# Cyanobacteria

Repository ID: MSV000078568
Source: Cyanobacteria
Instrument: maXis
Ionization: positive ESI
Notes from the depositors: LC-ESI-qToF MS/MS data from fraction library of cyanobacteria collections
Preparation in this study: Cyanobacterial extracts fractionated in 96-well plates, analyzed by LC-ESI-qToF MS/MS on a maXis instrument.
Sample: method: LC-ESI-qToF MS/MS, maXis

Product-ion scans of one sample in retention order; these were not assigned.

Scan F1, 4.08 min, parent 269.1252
# top
249.182,267.229,250.188
# high
171.119,180.117,203.181,155.089,165.077,267.129,121.103,123.119,133.103,267.190,44.908,179.147,192.970,157.083,207.142,251.091,136.976,233.198,137.057,158.960,254.184,113.056,194.152,137.094,151.006,226.891,114.091,135.002,169.157,229.066,147.126,183.152,255.047

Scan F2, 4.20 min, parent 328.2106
# top
251.218,244.139,148.988,149.066,252.209,155.107,142.049,147.083,210.120,292.194,119.084,217.108,132.981,173.134,125.094,147.049,162.990,145.089,203.102,326.235
# high
139.119,143.081,221.087,249.142,289.165,130.140,161.101,164.082,200.040,152.120,210.002,187.067,200.138,229.219,251.157,310.225

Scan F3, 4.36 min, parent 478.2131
# top
332.100,460.221,291.101,334.104
# high
461.226,430.197,428.195,462.222
# mid
309.173,429.196,357.046,303.112,463.233,447.204,278.086,265.103,162.102,163.110,303.377,237.082,475.261,145.934,304.112,325.143,404.320,214.118,240.103,356.103,217.205,223.094,420.490,211.061,225.092,251.103,305.144,357.208

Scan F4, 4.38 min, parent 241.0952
# top
151.006,239.119,162.973,114.021
# high
149.100,144.060,218.112,187.111,162.039,202.097,159.122,115.052,161.108,203.181,223.110,165.072,182.096,182.978,207.103,109.095,115.022,156.948,193.039,211.099,135.045,155.062,218.015,167.961,175.053,180.981,195.118,223.074,123.117,219.063,229.117

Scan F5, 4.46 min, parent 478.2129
# top
291.100,332.103
# high
460.220,293.096,462.217,428.199,333.105,256.126,446.205,292.098,461.219,290.091,430.203
# mid
429.199,197.073,236.101,476.199,240.098,305.147,251.141,276.078,334.094,115.039,198.092,136.055,259.894,397.253,262.065,265.139,448.204,172.015,334.153,360.196,174.033,301.069,348.091

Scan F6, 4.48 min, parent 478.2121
# top
291.099
# high
293.098,460.223
# mid
323.089,255.124,290.092,462.216,430.212,276.077,292.102,254.109,307.156,334.094,428.197,256.131,447.221,218.124,278.076,332.104,333.102,476.190,328.237,383.058,329.254,155.923,475.316,446.212,161.103,240.097,249.759,226.082,325.087,406.214,461.223,229.072,388.989

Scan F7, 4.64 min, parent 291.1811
# top
249.182,289.215
# high
241.201,289.064,170.955,109.108,248.142,149.136,131.090,175.108,250.183,232.026,163.079,243.099,253.141,289.173,289.257,112.851,214.116,271.107,151.115,181.109,222.993,279.891,273.250,118.074,135.117,148.040,160.131,96.095,217.158,185.053,229.077,231.039,217.116,273.221

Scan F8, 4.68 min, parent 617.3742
# top
331.185
# mid
309.197,333.203,332.190,330.171,345.175,257.114,328.217,188.084,456.692,387.224,383.178,313.175,332.235,167.144,335.161,349.201,239.021,217.082,333.167,348.194,457.241,201.071,216.103,252.110,311.148,397.256,215.051,221.110,307.881,362.185,456.947,275.105,159.039,165.057,173.102

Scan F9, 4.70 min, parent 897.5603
# top
325.167,611.382,229.074
# high
211.064,307.159,343.180,612.385,479.264,247.085,257.106
# mid
383.174,326.176,308.163,225.079,239.095,411.203,275.117,575.357,613.384,331.187,615.375,617.404,243.088,480.283,507.299,327.180,384.186,240.097,238.084,261.100,217.081,341.159,195.066,212.064,59.025,468.262

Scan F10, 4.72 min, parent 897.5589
# top
611.382
# high
325.168,612.386,307.158,211.063,229.074,343.179,479.266
# mid
247.085,383.173,613.389,257.106,326.172,344.184,575.357,239.096,212.065,411.208,308.160,507.300,341.160,480.272
# low
385.179,617.398,331.190,593.364,614.387,259.119,439.242,261.098,384.177,248.085,259.090,479.322,354.163,217.078

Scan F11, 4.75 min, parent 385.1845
# top
309.204
# mid
149.093,310.207,365.301,171.005,291.196,347.292
# low
167.105,214.064,326.171,195.102,367.197,107.087,128.076,271.099,344.861,131.090,243.100,383.287,252.205,325.166,342.968,360.158,155.107,324.150,175.148,125.096,152.044,165.085,217.193,135.080,171.116,345.231,129.089,247.093,175.211

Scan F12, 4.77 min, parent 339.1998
# top
207.100
# mid
149.095,291.198,208.100,229.073,172.096,203.144,291.079,337.236
# low
213.120,309.202,95.087,293.216,126.055,253.110,123.053,157.108,291.164,123.082,255.047,266.764,295.680,308.216,73.890,209.100,215.052,310.207,211.064,323.194,323.252,207.156,254.063,200.967,208.130,166.099,212.071
